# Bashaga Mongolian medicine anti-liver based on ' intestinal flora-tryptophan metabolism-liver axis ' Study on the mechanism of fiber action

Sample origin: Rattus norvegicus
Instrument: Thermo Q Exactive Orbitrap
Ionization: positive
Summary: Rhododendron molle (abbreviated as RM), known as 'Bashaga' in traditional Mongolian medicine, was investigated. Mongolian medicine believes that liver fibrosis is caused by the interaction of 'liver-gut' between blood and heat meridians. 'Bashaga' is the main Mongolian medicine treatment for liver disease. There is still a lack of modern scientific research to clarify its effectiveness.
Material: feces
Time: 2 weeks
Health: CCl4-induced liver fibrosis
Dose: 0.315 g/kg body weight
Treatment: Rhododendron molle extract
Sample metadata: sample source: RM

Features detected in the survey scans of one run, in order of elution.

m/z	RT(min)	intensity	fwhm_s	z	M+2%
330.336	7.51	1.9e5	13	-	-
522.358	7.55	1.2e6	9	-	-
496.340	7.55	1.1e6	9	-	-
426.344	7.55	9.2e5	11	-	-
407.330	7.55	9.1e5	11	-	-
441.300	7.55	7.1e5	13	-	-
437.305	7.55	5.3e5	22	-	-
367.299	7.55	4.4e5	9	-	-
439.284	7.55	4.0e5	18	1	-
415.211	7.55	2.9e5	17	-	-
184.003	7.55	2.0e5	48	-	-
573.339	7.55	1.8e5	13	-	-
480.368	7.59	2.2e6	9	1	-
485.324	7.59	6.8e5	28	-	-
255.211	7.59	6.4e5	13	-	-
410.313	7.59	5.5e5	13	-	-
122.547	7.59	5.2e5	52	-	-
271.205	7.59	3.7e5	15	-	-
112.520	7.59	2.8e5	26	-	-
253.195	7.59	1.7e5	20	-	-
102.034	7.62	2.4e6	65	-	-
399.326	7.62	2.2e6	20	1	-
485.249	7.62	9.0e5	13	1	-
307.226	7.62	4.2e5	37	-	-
507.231	7.62	3.1e5	15	-	-
219.211	7.66	2.5e6	9	1	-
165.091	7.66	1.4e6	9	-	-
471.310	7.66	9.0e5	9	1	-
333.242	7.66	8.4e5	9	-	-
343.300	7.66	6.2e5	6	-	-
273.221	7.66	5.2e5	15	-	-
404.283	7.66	4.4e5	9	-	-
382.318	7.66	3.9e5	17	-	-
185.154	7.66	2.6e5	15	-	-
167.143	7.66	2.6e5	17	-	-
340.321	7.66	2.6e5	13	-	-
181.159	7.66	2.6e5	24	-	-
123.041	7.66	2.5e5	63	-	-
139.112	7.66	2.5e5	22	-	-
196.017	7.66	2.3e5	109	-	-
473.289	7.66	2.3e5	13	-	-
125.986	7.66	2.3e5	53	-	-
293.175	7.66	2.1e5	15	-	-
199.169	7.66	2.0e5	15	-	-
199.988	7.66	1.8e5	55	-	-
333.204	7.69	1.2e6	11	1	-
644.421	7.69	9.2e5	13	1	-
497.324	7.69	6.1e5	13	-	-
476.275	7.69	5.9e5	9	-	-
683.506	7.69	5.4e5	11	-	-
167.013	7.69	4.0e5	65	-	-
385.310	7.69	3.1e5	13	-	-
258.243	7.69	2.6e5	22	-	-
195.175	7.69	2.6e5	15	-	-
153.127	7.69	2.3e5	15	-	-
171.138	7.69	2.2e5	13	-	-
331.263	7.69	2.2e5	22	-	-
143.107	7.69	2.2e5	17	-	-
277.216	7.73	1.9e6	20	1	-
200.245	7.73	2.8e5	35	-	-
315.194	7.73	2.4e5	11	-	-
672.415	7.73	2.2e5	11	-	-
111.985	7.73	1.7e5	42	-	-
371.258	7.77	1.1e6	9	-	-
325.237	7.77	9.7e5	9	-	-
407.294	7.77	6.2e5	11	-	-
197.154	7.77	4.6e5	15	-	-
139.018	7.77	3.1e5	68	-	-
429.299	7.77	3.0e5	44	-	-
110.522	7.77	2.9e5	100	-	-
459.310	7.77	2.6e5	35	-	-
465.298	7.77	2.6e5	13	-	-
446.335	7.77	1.9e5	17	-	-
339.289	7.77	1.8e5	26	-	-
658.400	7.80	1.0e6	13	1	-
453.336	7.80	9.7e5	11	1	-
291.195	7.80	7.8e5	9	-	-
189.127	7.80	6.1e5	35	-	-
257.211	7.80	6.0e5	9	-	-
309.206	7.80	5.4e5	11	-	-
300.254	7.80	5.3e5	9	-	-
331.188	7.80	3.9e5	9	-	-
431.279	7.80	3.6e5	9	-	-
641.401	7.80	3.5e5	9	-	-
487.376	7.80	3.4e5	18	-	-
310.238	7.80	2.8e5	18	-	-
368.188	7.80	2.8e5	11	-	-
370.189	7.80	2.8e5	15	-	-
414.345	7.80	2.8e5	20	-	-
435.326	7.80	2.1e5	13	-	-
631.358	7.80	2.0e5	39	-	-
125.096	7.80	2.0e5	24	-	-
296.230	7.80	1.9e5	28	-	-
363.252	7.80	1.7e5	15	-	-
518.322	7.84	7.5e5	9	-	-
428.373	7.88	2.3e6	9	1	-
300.272	7.88	1.9e6	11	1	-
417.336	7.88	1.1e6	11	-	-
389.305	7.88	7.6e5	13	1	-
367.336	7.88	3.9e5	15	-	-
473.326	7.91	2.0e6	13	1	-
309.242	7.91	7.3e5	9	-	-
349.235	7.91	6.7e5	15	-	-
460.209	7.91	4.0e5	9	-	-
525.355	7.91	3.9e5	9	-	-
327.078	7.91	3.4e5	9	-	-
267.232	7.91	2.6e5	11	-	-
162.055	7.91	1.9e5	15	-	-
443.183	7.95	1.7e6	11	1	-
407.331	7.95	1.4e6	11	1	-
441.373	7.95	1.3e6	11	1	-
367.299	7.95	8.1e5	11	-	-
465.165	7.95	7.5e5	9	-	-
461.363	7.95	7.3e5	11	-	-
200.228	7.95	5.2e5	39	-	-
343.299	7.95	4.8e5	9	-	-
495.308	7.95	3.0e5	13	-	-
728.405	7.95	2.9e5	33	-	-
461.326	7.95	2.8e5	66	-	-
328.321	7.95	2.2e5	9	-	-
329.268	7.99	2.4e6	11	1	-
351.251	7.99	1.7e6	11	1	-
409.346	7.99	1.5e6	11	1	-
311.258	7.99	1.4e6	9	-	-
468.368	7.99	1.3e6	7	-	-
297.242	7.99	1.2e6	13	1	-
344.352	7.99	1.1e6	11	-	-
293.247	7.99	1.0e6	11	-	-
411.362	7.99	9.2e5	24	1	-
313.273	7.99	8.3e5	18	1	-
261.221	7.99	6.9e5	9	-	-
370.295	7.99	5.3e5	7	-	-
661.524	7.99	4.1e5	11	1	-
295.263	7.99	3.8e5	22	-	-
327.232	7.99	2.6e5	42	-	-
278.188	7.99	2.2e5	9	-	-
379.299	7.99	1.9e5	15	-	-
112.967	7.99	1.8e5	92	-	-
383.331	8.02	2.0e6	11	1	-
353.268	8.02	2.0e6	15	-	-
454.389	8.02	1.7e6	9	-	-
431.312	8.02	1.6e6	11	1	-
488.352	8.02	1.2e6	9	1	-
510.333	8.02	1.2e6	9	1	-
397.310	8.02	1.0e6	13	1	-
393.261	8.02	9.8e5	22	-	-
413.304	8.02	8.5e5	13	-	-
481.329	8.02	8.0e5	22	1	-
320.104	8.02	8.0e5	7	-	-
460.351	8.02	5.0e5	11	-	-
427.284	8.02	4.0e5	28	-	-
467.314	8.02	3.8e5	18	-	-
556.369	8.02	3.0e5	11	-	-
117.960	8.02	2.1e5	115	-	-
326.269	8.02	2.1e5	15	-	-
195.994	8.02	1.8e5	105	-	-
130.154	8.02	1.8e5	50	-	-
387.289	8.06	1.3e6	9	1	-
369.279	8.06	7.1e5	13	-	-
369.315	8.06	4.6e5	7	-	-
387.253	8.06	3.6e5	9	-	-
626.366	8.06	3.3e5	13	-	-
475.378	8.06	1.8e5	77	-	-
480.308	8.10	2.1e6	11	1	-
455.315	8.10	1.8e6	11	1	-
333.203	8.10	1.0e6	7	-	-
437.305	8.10	5.9e5	11	-	-
421.309	8.10	4.7e5	11	1	-
170.060	8.10	4.5e5	9	-	-
471.273	8.10	2.4e5	24	-	-
543.291	8.13	8.7e5	15	-	-
383.294	8.13	7.1e5	20	1	-
373.237	8.13	4.3e5	17	-	-
305.247	8.13	3.6e5	26	-	-
659.353	8.13	3.0e5	33	-	-
565.273	8.13	2.8e5	20	-	-
393.315	8.13	2.7e5	24	-	-
233.154	8.13	1.7e5	15	-	-
355.263	8.17	1.9e6	17	1	-
554.420	8.17	1.4e6	11	1	-
144.066	8.17	1.2e6	11	-	-
313.216	8.17	3.7e5	9	-	-
501.303	8.17	3.5e5	13	-	-
321.242	8.17	3.0e5	28	-	-
282.279	8.17	3.0e5	11	-	-
345.279	8.17	2.1e5	9	-	-
126.055	8.17	1.9e5	9	-	-
271.227	8.21	2.0e6	11	-	-
423.362	8.21	1.6e6	11	1	-
441.373	8.21	1.6e6	9	1	-
337.273	8.21	8.4e5	9	-	-
225.221	8.21	5.5e5	9	-	-
253.216	8.21	4.6e5	13	-	-
235.205	8.21	3.2e5	17	-	-
473.308	8.21	2.8e5	13	-	-
435.347	8.21	2.4e5	22	-	-
385.346	8.24	1.8e6	15	1	-
237.221	8.24	1.2e6	9	-	-
255.232	8.24	1.1e6	9	-	-
347.258	8.24	7.9e5	9	-	-
475.341	8.24	6.4e5	15	-	-
219.211	8.24	6.3e5	11	-	-
217.195	8.24	5.2e5	13	-	-
112.520	8.24	4.4e5	70	-	-
405.300	8.24	4.2e5	9	-	-
327.268	8.24	3.4e5	15	-	-
469.295	8.24	3.1e5	9	-	-
312.362	8.24	3.0e5	17	-	-
702.462	8.24	2.7e5	15	-	-
165.164	8.24	2.3e5	37	-	-
323.258	8.24	2.0e5	15	-	-
205.159	8.28	2.2e6	9	-	-
204.138	8.28	1.9e6	9	-	-
193.159	8.28	1.6e6	9	-	-
177.164	8.28	1.4e6	13	-	-
189.164	8.28	1.4e6	13	-	-
175.148	8.28	1.4e6	11	-	-
415.303	8.28	1.2e6	9	-	-
219.174	8.28	1.2e6	11	-	-
233.190	8.28	1.1e6	9	-	-
411.326	8.28	9.9e5	17	1	-
429.337	8.28	9.6e5	42	1	-
391.336	8.28	9.4e5	9	-	-
187.148	8.28	9.0e5	9	-	-
450.358	8.28	7.7e5	7	-	-
201.164	8.28	7.5e5	11	-	-
221.190	8.28	7.4e5	9	-	-
207.174	8.28	7.3e5	13	-	-
245.190	8.28	7.3e5	9	-	-
161.132	8.28	7.3e5	24	-	-
133.101	8.28	7.0e5	13	-	-
215.179	8.28	7.0e5	11	-	-
515.335	8.28	6.8e5	15	1	-
231.174	8.28	6.5e5	11	-	-
341.284	8.28	6.1e5	7	-	-
313.252	8.28	6.1e5	7	-	-
485.362	8.28	6.0e5	9	-	-
259.206	8.28	5.7e5	11	-	-
429.261	8.28	4.0e5	9	-	-
173.133	8.28	3.9e5	15	-	-
229.195	8.28	3.8e5	11	-	-
247.206	8.28	3.8e5	9	-	-
464.290	8.28	3.6e5	13	-	-
305.211	8.28	3.2e5	9	-	-
407.294	8.28	3.2e5	15	-	-
433.295	8.28	2.3e5	13	-	-
177.127	8.28	1.9e5	33	-	-
371.279	8.28	1.8e5	18	-	-
130.164	8.28	1.8e5	39	-	-
287.237	8.28	1.7e5	48	-	-
299.258	8.31	2.0e6	22	1	12
337.237	8.31	1.6e6	9	-	-
407.331	8.31	9.2e5	17	-	-
320.104	8.31	7.4e5	7	-	-
487.340	8.31	7.1e5	11	-	-
374.245	8.31	6.9e5	9	-	-
221.153	8.31	5.6e5	11	-	-
716.442	8.31	5.2e5	13	1	-
389.268	8.31	5.1e5	13	-	-
407.315	8.31	4.9e5	11	-	-
151.075	8.31	4.5e5	9	-	-
465.358	8.31	4.2e5	15	-	-
319.096	8.31	4.1e5	7	-	-
447.347	8.31	4.0e5	24	-	-
343.263	8.31	3.2e5	13	-	-
213.164	8.31	3.0e5	15	-	-
329.247	8.31	2.1e5	39	-	-
249.185	8.35	2.3e6	11	1	-
179.143	8.35	1.5e6	9	-	-
528.410	8.35	9.1e5	7	-	-
608.431	8.35	8.3e5	7	1	-
480.344	8.35	8.1e5	9	-	-
482.360	8.35	5.3e5	7	-	-
265.180	8.35	4.0e5	20	-	-
403.284	8.35	3.3e5	17	-	-
418.298	8.35	3.1e5	7	-	-
412.233	8.35	2.5e5	103	-	-
484.384	8.39	9.4e5	9	-	-
377.269	8.39	6.5e5	22	-	-
477.357	8.39	1.8e5	13	-	-
440.358	8.42	9.5e5	11	-	-
267.232	8.42	8.1e5	26	1	-
441.300	8.46	2.1e6	11	1	-
396.332	8.46	1.2e6	9	-	-
373.274	8.46	1.1e6	31	1	-
383.327	8.46	1.1e6	13	1	-
405.308	8.46	9.8e5	11	-	-
315.253	8.46	9.6e5	9	-	-
471.346	8.46	8.7e5	13	1	-
468.308	8.46	5.6e5	9	-	-
413.266	8.46	4.6e5	13	-	-
312.253	8.46	4.2e5	20	-	-
401.287	8.46	3.5e5	11	-	-
272.258	8.50	2.2e6	11	-	-
330.264	8.50	2.1e6	9	-	-
459.347	8.50	1.9e6	11	1	-
355.177	8.50	1.8e6	11	-	-
335.279	8.50	1.2e6	9	-	-
341.284	8.50	1.2e6	9	-	-
431.325	8.50	9.6e5	9	-	-
515.371	8.50	9.4e5	28	1	-
365.316	8.50	8.6e5	11	-	-
291.253	8.50	7.4e5	9	-	-
357.173	8.50	7.4e5	11	-	-
396.204	8.50	5.7e5	9	-	-
313.235	8.50	5.6e5	9	-	-
357.262	8.50	5.6e5	9	-	-
352.305	8.50	4.7e5	9	-	-
353.177	8.50	4.4e5	9	-	-
151.112	8.50	4.3e5	11	-	-
165.127	8.50	4.1e5	13	-	-
197.154	8.50	3.9e5	13	-	-
225.185	8.50	3.0e5	11	-	-
185.154	8.50	2.8e5	9	-	-
169.122	8.50	2.7e5	17	-	-
181.159	8.50	2.7e5	24	-	-
211.169	8.50	2.5e5	11	-	-
221.226	8.50	2.4e5	20	-	-
111.117	8.50	2.4e5	22	-	-
199.169	8.50	2.3e5	24	-	-
183.138	8.50	2.2e5	9	-	-
167.143	8.50	2.1e5	20	-	-
237.185	8.50	1.9e5	28	-	-
125.133	8.50	1.8e5	20	-	-
153.127	8.50	1.7e5	35	-	-
464.313	8.53	2.3e6	11	1	-
423.362	8.53	1.6e6	13	-	-
293.247	8.53	6.5e5	13	-	-
322.274	8.53	6.2e5	11	-	-
631.410	8.53	5.2e5	9	-	-
392.278	8.53	4.3e5	9	-	-
586.415	8.53	3.3e5	11	-	-
314.287	8.53	2.8e5	15	-	-
394.203	8.53	2.7e5	15	-	-
435.326	8.53	2.5e5	22	-	-
417.300	8.53	2.4e5	22	-	-
494.384	8.53	2.3e5	9	-	-
143.107	8.53	1.9e5	22	-	-
219.138	8.53	1.9e5	9	-	-
483.308	8.53	1.7e5	24	-	-
481.292	8.57	4.9e5	13	-	-
453.357	8.57	3.0e5	17	-	-
445.368	8.57	2.5e5	15	-	-
367.263	8.57	2.2e5	9	-	-
464.345	8.57	2.1e5	17	-	-
311.258	8.61	1.8e6	17	1	-
391.320	8.61	1.4e6	9	-	-
542.390	8.61	5.1e5	9	-	-
485.325	8.61	3.9e5	17	-	-
394.331	8.61	2.6e5	9	-	-
163.075	8.61	2.5e5	30	-	-
371.367	8.64	2.1e6	56	1	-
501.355	8.64	2.0e6	20	1	-
484.342	8.64	1.8e6	9	-	-
601.333	8.64	4.2e5	15	1	-
203.106	8.64	3.5e5	6	-	-
385.310	8.64	2.9e5	15	-	-
283.263	8.64	2.8e5	9	-	-
447.310	8.64	2.2e5	30	-	-
315.234	8.64	2.1e5	22	-	-
161.096	8.64	1.9e5	11	-	-
323.258	8.64	1.8e5	11	-	-
233.226	8.64	1.7e5	17	-	-
391.335	8.68	1.7e6	11	-	-
499.376	8.68	1.3e6	26	1	-
405.300	8.68	9.7e5	7	-	-
245.190	8.68	8.3e5	11	-	-
349.154	8.68	7.6e5	7	-	-
217.195	8.68	6.9e5	11	-	-
312.687	8.68	6.6e5	9	-	-
331.263	8.68	5.9e5	22	-	-
259.205	8.68	5.7e5	11	-	-
456.404	8.68	5.6e5	9	-	-
510.355	8.68	5.1e5	7	-	-
225.091	8.68	4.7e5	9	-	-
431.352	8.68	4.1e5	11	-	-
514.357	8.68	3.9e5	13	-	-
209.096	8.68	3.5e5	22	-	-
454.363	8.68	3.0e5	20	-	-
475.354	8.68	2.6e5	9	-	-
141.959	8.68	1.8e5	87	-	-
549.376	8.68	1.7e5	17	-	-
465.165	8.68	1.7e5	24	-	-
371.294	8.71	1.7e6	11	1	-
649.464	8.71	7.4e5	20	-	-
146.060	8.71	7.2e5	13	-	-
497.322	8.71	6.1e5	15	-	-
313.252	8.71	6.0e5	9	-	-
192.065	8.71	4.9e5	13	-	-
375.289	8.71	4.8e5	13	-	-
176.156	8.71	4.8e5	9	-	-
233.190	8.71	4.6e5	11	-	-
588.329	8.71	3.6e5	13	-	-
548.337	8.71	3.1e5	13	-	-
575.392	8.71	1.7e5	44	-	-
241.195	8.71	1.7e5	9	-	-
427.321	8.75	2.4e6	11	1	-
481.329	8.75	1.0e6	13	1	-
483.345	8.75	5.7e5	11	-	-
200.228	8.75	5.4e5	68	-	-
